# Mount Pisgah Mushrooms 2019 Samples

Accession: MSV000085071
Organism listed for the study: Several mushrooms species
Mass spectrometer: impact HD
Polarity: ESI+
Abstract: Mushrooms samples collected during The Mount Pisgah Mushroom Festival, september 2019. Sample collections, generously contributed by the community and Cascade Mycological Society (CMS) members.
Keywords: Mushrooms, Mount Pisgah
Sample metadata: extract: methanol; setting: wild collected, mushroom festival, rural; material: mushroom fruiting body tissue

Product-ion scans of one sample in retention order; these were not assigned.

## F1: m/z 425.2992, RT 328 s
425.2986;1.00
379.2915;0.61
407.2867;0.58
227.1263;0.41
325.2430;0.40
391.2927;0.39
145.0781;0.36
409.3017;0.36
199.1297;0.35
157.0793;0.34

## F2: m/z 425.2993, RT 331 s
425.2986;1.00
407.2876;0.44
145.0781;0.44
157.0793;0.43
391.2907;0.42
173.0748;0.39
163.1266;0.37
183.0977;0.35
379.2911;0.35
267.1607;0.35

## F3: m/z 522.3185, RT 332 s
436.3156;1.00
522.3182;0.40
437.3189;0.34
464.3110;0.22
418.3040;0.21
465.3158;0.08
433.2864;0.07
419.3082;0.07
446.2990;0.06
184.0546;0.05

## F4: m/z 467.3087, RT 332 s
467.3078;1.00
465.2922;0.94
380.3802;0.49
464.2827;0.17
451.4582;0.13
381.3864;0.11
407.2893;0.11
236.1349;0.09
452.4577;0.07
325.2023;0.06

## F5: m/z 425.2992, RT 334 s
405.3091;1.00
406.3121;0.26
279.1607;0.12
265.1463;0.10
407.3116;0.06
249.1484;0.05
235.1314;0.05
157.0788;0.05
247.1341;0.04
173.0762;0.04

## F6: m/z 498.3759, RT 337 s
236.1339;1.00
498.3753;0.52
237.1363;0.13
480.3645;0.10
144.0789;0.05
481.3698;0.04
495.3087;0.02
162.0912;0.02

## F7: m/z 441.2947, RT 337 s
441.2939;1.00
395.2858;0.74
253.1450;0.72
271.1558;0.55
423.2812;0.47
173.0750;0.41
189.0719;0.39
171.0592;0.39
197.1143;0.35
199.0933;0.35

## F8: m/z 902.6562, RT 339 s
465.2932;1.00
425.2987;0.16
466.2962;0.15
463.2781;0.08
461.2578;0.06
479.2732;0.05
426.3024;0.05
445.2663;0.04
407.2875;0.03
483.3051;0.02

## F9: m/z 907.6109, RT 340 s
465.2935;1.00
467.3086;0.83
463.2775;0.67
466.2971;0.33
464.2809;0.30
468.3127;0.21
479.2726;0.11
469.3208;0.05
480.2760;0.04
453.2920;0.03

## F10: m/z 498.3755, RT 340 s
236.1338;1.00
498.3756;0.59
237.1373;0.11
480.3643;0.11
144.0790;0.06
481.3654;0.04
408.4111;0.02
495.3029;0.02
238.1399;0.02

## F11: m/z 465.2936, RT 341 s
463.2789;1.00
465.2934;0.59
380.3806;0.11
448.2784;0.06
133.0789;0.03
236.1348;0.03
462.2712;0.03
365.2387;0.03
143.0616;0.02
109.0726;0.02

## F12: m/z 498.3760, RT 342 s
236.1338;1.00
498.3761;0.58
237.1372;0.12
480.3646;0.11
481.3691;0.04
144.0787;0.04
495.3036;0.04
408.4124;0.02
